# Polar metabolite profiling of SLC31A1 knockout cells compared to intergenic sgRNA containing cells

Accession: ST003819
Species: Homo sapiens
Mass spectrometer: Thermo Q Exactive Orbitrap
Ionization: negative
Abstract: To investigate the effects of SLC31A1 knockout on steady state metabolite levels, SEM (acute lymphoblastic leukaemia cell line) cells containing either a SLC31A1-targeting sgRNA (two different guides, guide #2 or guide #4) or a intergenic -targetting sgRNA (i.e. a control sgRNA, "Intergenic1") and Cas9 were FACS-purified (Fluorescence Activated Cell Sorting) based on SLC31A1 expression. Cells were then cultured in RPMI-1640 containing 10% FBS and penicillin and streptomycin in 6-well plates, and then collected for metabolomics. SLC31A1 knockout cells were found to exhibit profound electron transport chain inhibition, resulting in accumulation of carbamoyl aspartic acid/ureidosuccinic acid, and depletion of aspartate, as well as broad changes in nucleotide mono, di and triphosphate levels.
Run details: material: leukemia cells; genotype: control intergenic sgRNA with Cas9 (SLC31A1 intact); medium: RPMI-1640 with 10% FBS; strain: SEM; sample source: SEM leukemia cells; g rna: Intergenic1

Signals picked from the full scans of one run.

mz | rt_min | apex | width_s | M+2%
460.900 | 10.48 | 4.4e5 | 30 | -
166.015 | 10.48 | 3.3e5 | 16 | -
444.059 | 10.48 | 2.6e5 | 9 | -
380.064 | 10.48 | 2.3e5 | 13 | -
135.971 | 10.48 | 1.9e5 | 68 | -
439.037 | 10.48 | 1.7e5 | 5 | -
197.978 | 10.50 | 4.8e5 | 23 | -
230.067 | 10.50 | 3.0e5 | 15 | -
384.057 | 10.51 | 1.0e6 | 21 | -
381.048 | 10.51 | 5.8e5 | 21 | -
463.053 | 10.51 | 4.5e5 | 16 | -
481.064 | 10.51 | 2.7e5 | 13 | -
425.038 | 10.51 | 2.6e5 | 14 | -
177.040 | 10.53 | 1.5e6 | 23 | -
198.004 | 10.53 | 1.8e5 | 7 | -
497.059 | 10.55 | 4.2e5 | 10 | -
243.014 | 10.55 | 4.1e5 | 16 | -
393.048 | 10.55 | 2.5e5 | 13 | -
215.067 | 10.55 | 2.2e5 | 9 | -
76.012 | 10.57 | 7.1e5 | 8 | -
407.027 | 10.57 | 6.3e5 | 16 | -
350.090 | 10.57 | 4.1e5 | 17 | -
163.018 | 10.57 | 3.1e5 | 18 | -
207.007 | 10.57 | 2.6e5 | 10 | -
75.011 | 10.57 | 2.4e5 | 7 | -
466.101 | 10.57 | 1.9e5 | 14 | -
247.031 | 10.57 | 1.8e5 | 9 | -
199.170 | 10.57 | 1.7e5 | 43 | -
456.992 | 10.59 | 1.3e6 | 12 | -
228.996 | 10.59 | 7.9e5 | 16 | -
118.998 | 10.59 | 6.7e5 | 12 | -
282.083 | 10.59 | 5.9e5 | 13 | -
409.043 | 10.59 | 4.4e5 | 12 | -
266.998 | 10.59 | 3.4e5 | 17 | -
452.993 | 10.59 | 2.9e5 | 9 | -
244.939 | 10.59 | 2.5e5 | 17 | -
438.982 | 10.61 | 2.3e6 | 9 | -
118.051 | 10.61 | 4.1e5 | 12 | -
647.006 | 10.61 | 3.4e5 | 7 | -
189.021 | 10.61 | 2.5e5 | 15 | -
437.019 | 10.63 | 1.8e6 | 12 | -
534.969 | 10.63 | 8.4e5 | 9 | -
260.041 | 10.63 | 8.2e5 | 17 | -
419.047 | 10.63 | 7.1e5 | 12 | -
459.001 | 10.63 | 4.0e5 | 14 | -
507.043 | 10.63 | 2.1e5 | 15 | -
602.987 | 10.65 | 3.7e5 | 17 | -
491.048 | 10.65 | 1.8e5 | 36 | -
312.094 | 10.67 | 4.2e5 | 21 | -
310.988 | 10.67 | 3.6e5 | 16 | -
306.940 | 10.67 | 2.1e5 | 17 | -
480.981 | 10.67 | 1.9e5 | 15 | -
413.057 | 10.69 | 2.3e5 | 9 | -
509.059 | 10.69 | 2.0e5 | 23 | -
302.052 | 10.71 | 7.9e5 | 15 | -
197.977 | 10.71 | 5.2e5 | 61 | -
97.029 | 10.71 | 4.6e5 | 12 | -
335.026 | 10.71 | 2.1e5 | 12 | -
223.025 | 10.71 | 2.1e5 | 12 | -
251.041 | 10.73 | 1.0e6 | 32 | -
453.993 | 10.73 | 5.6e5 | 9 | -
288.917 | 10.73 | 3.0e5 | 50 | -
127.003 | 10.73 | 2.7e5 | 16 | -
307.067 | 10.75 | 2.3e6 | 12 | -
197.913 | 10.75 | 2.5e5 | 31 | -
154.981 | 10.75 | 2.2e5 | 15 | -
172.025 | 10.75 | 1.8e5 | 32 | -
385.026 | 10.76 | 6.5e5 | 12 | -
197.996 | 10.76 | 5.0e5 | 24 | -
373.041 | 10.76 | 3.9e5 | 10 | -
253.056 | 10.76 | 3.5e5 | 9 | -
349.041 | 10.76 | 2.8e5 | 16 | -
154.996 | 10.76 | 2.2e5 | 30 | -
407.083 | 10.78 | 8.2e5 | 21 | -
108.004 | 10.78 | 4.1e5 | 153 | -
407.008 | 10.78 | 3.7e5 | 10 | -
225.004 | 10.78 | 3.7e5 | 10 | -
437.074 | 10.78 | 1.8e5 | 20 | -
321.027 | 10.80 | 1.7e6 | 24 | -
286.919 | 10.80 | 5.8e5 | 92 | -
337.041 | 10.80 | 5.0e5 | 18 | -
280.978 | 10.80 | 4.8e5 | 12 | -
320.031 | 10.80 | 4.8e5 | 24 | -
333.059 | 10.80 | 4.4e5 | 9 | -
244.046 | 10.80 | 3.9e5 | 15 | -
408.971 | 10.80 | 3.6e5 | 18 | -
241.035 | 10.80 | 3.1e5 | 28 | -
131.015 | 10.80 | 2.0e5 | 6 | -
376.998 | 10.82 | 6.5e5 | 10 | -
131.035 | 10.82 | 5.8e5 | 12 | -
313.020 | 10.82 | 3.8e5 | 14 | -
270.062 | 10.82 | 2.8e5 | 13 | -
398.978 | 10.82 | 2.2e5 | 13 | -
336.057 | 10.82 | 2.1e5 | 28 | -
198.986 | 10.84 | 6.4e5 | 38 | -
347.002 | 10.84 | 4.3e5 | 9 | -
133.009 | 10.84 | 3.9e5 | 12 | -
506.060 | 10.84 | 2.7e5 | 14 | -
248.041 | 10.84 | 2.6e5 | 27 | -
276.929 | 10.84 | 2.3e5 | 22 | -
586.984 | 10.84 | 2.2e5 | 14 | -
449.038 | 10.84 | 2.2e5 | 17 | -
355.016 | 10.86 | 2.3e6 | 15 | -
168.991 | 10.86 | 8.5e5 | 13 | -
306.083 | 10.86 | 4.2e5 | 10 | -
474.949 | 10.88 | 1.1e6 | 12 | -
352.982 | 10.88 | 8.8e5 | 10 | -
556.974 | 10.88 | 7.3e5 | 9 | -
290.020 | 10.88 | 6.2e5 | 13 | -
71.014 | 10.88 | 5.9e5 | 13 | -
218.035 | 10.88 | 5.6e5 | 10 | -
246.030 | 10.88 | 5.5e5 | 10 | -
378.961 | 10.88 | 3.3e5 | 8 | -
430.959 | 10.88 | 2.8e5 | 9 | -
163.032 | 10.88 | 2.3e5 | 10 | -
274.025 | 10.88 | 2.2e5 | 7 | -
306.047 | 10.88 | 2.2e5 | 15 | -
208.993 | 10.88 | 2.0e5 | 13 | -
90.752 | 10.88 | 1.9e5 | 9 | -
101.004 | 10.88 | 1.7e5 | 12 | -
219.032 | 10.90 | 2.4e6 | 12 | -
348.026 | 10.90 | 1.7e6 | 18 | -
365.053 | 10.90 | 8.3e5 | 10 | -
305.032 | 10.90 | 7.0e5 | 8 | -
382.992 | 10.90 | 2.9e5 | 18 | -
88.986 | 10.90 | 2.5e5 | 14 | -
105.024 | 10.90 | 2.5e5 | 18 | -
364.057 | 10.90 | 2.3e5 | 8 | -
408.086 | 10.90 | 1.8e5 | 17 | -
237.025 | 10.92 | 9.1e5 | 15 | -
275.021 | 10.92 | 8.8e5 | 9 | -
282.083 | 10.92 | 3.7e5 | 18 | -
127.004 | 10.92 | 3.4e5 | 21 | -
140.983 | 10.92 | 2.6e5 | 13 | -
363.182 | 10.92 | 1.8e5 | 6 | -
161.046 | 10.94 | 1.7e6 | 13 | -
125.024 | 10.94 | 5.7e5 | 17 | -
350.073 | 10.94 | 5.5e5 | 15 | -
105.047 | 10.94 | 3.8e5 | 8 | -
322.031 | 10.94 | 2.4e5 | 21 | -
324.987 | 10.94 | 2.2e5 | 16 | -
153.992 | 10.94 | 1.9e5 | 23 | -
421.042 | 10.96 | 2.0e6 | 8 | -
236.041 | 10.96 | 1.9e6 | 12 | -
378.049 | 10.96 | 9.5e5 | 9 | -
408.059 | 10.96 | 4.4e5 | 9 | -
377.053 | 10.96 | 3.5e5 | 8 | -
482.059 | 10.96 | 2.9e5 | 7 | -
319.031 | 10.96 | 2.7e5 | 28 | -
86.025 | 10.98 | 5.7e5 | 13 | -
414.052 | 10.98 | 5.3e5 | 13 | -
329.051 | 10.98 | 4.7e5 | 14 | -
391.032 | 10.98 | 4.6e5 | 10 | -
153.990 | 10.98 | 2.7e5 | 29 | -
456.009 | 10.98 | 2.6e5 | 9 | -
114.020 | 10.98 | 2.5e5 | 15 | -
190.036 | 10.98 | 1.9e5 | 17 | -
158.009 | 10.98 | 1.8e5 | 12 | -
545.967 | 10.98 | 1.8e5 | 9 | -
226.036 | 11.00 | 6.7e5 | 13 | -
96.969 | 11.00 | 6.7e5 | 28 | -
219.015 | 11.00 | 6.3e5 | 10 | -
507.043 | 11.00 | 5.7e5 | 10 | -
705.972 | 11.00 | 3.8e5 | 13 | -
579.066 | 11.00 | 3.3e5 | 12 | -
78.959 | 11.00 | 2.0e5 | 31 | -
348.038 | 11.00 | 2.0e5 | 8 | -
134.046 | 11.01 | 2.0e6 | 10 | -
392.028 | 11.01 | 1.5e6 | 8 | -
263.475 | 11.01 | 1.2e6 | 14 | -
426.022 | 11.01 | 9.2e5 | 13 | -
403.032 | 11.01 | 7.7e5 | 8 | -
201.040 | 11.01 | 6.2e5 | 12 | -
529.955 | 11.01 | 4.5e5 | 13 | -
278.052 | 11.01 | 2.4e5 | 9 | -
255.015 | 11.01 | 2.1e5 | 14 | -
153.992 | 11.01 | 2.0e5 | 8 | -
264.474 | 11.01 | 1.9e5 | 9 | -
213.040 | 11.01 | 1.8e5 | 12 | -
461.038 | 11.01 | 1.8e5 | 18 | -
321.046 | 11.03 | 2.3e6 | 12 | -
315.036 | 11.03 | 1.6e6 | 14 | -
497.058 | 11.03 | 1.1e6 | 8 | -
452.049 | 11.03 | 1.1e6 | 15 | -
206.031 | 11.03 | 1.1e6 | 9 | -
451.053 | 11.03 | 6.3e5 | 15 | -
453.033 | 11.03 | 4.4e5 | 20 | -
467.048 | 11.03 | 3.2e5 | 16 | -
496.062 | 11.03 | 2.8e5 | 7 | -
402.036 | 11.03 | 2.0e5 | 6 | -
146.010 | 11.05 | 1.2e6 | 9 | -
433.043 | 11.05 | 6.8e5 | 10 | -
528.959 | 11.05 | 6.2e5 | 14 | -
197.996 | 11.05 | 4.9e5 | 9 | -
162.041 | 11.05 | 4.2e5 | 10 | -
335.006 | 11.05 | 2.6e5 | 9 | -
318.047 | 11.05 | 2.0e5 | 8 | -
433.062 | 11.05 | 1.8e5 | 14 | -
281.051 | 11.07 | 1.8e6 | 18 | -
149.009 | 11.07 | 1.2e6 | 10 | -
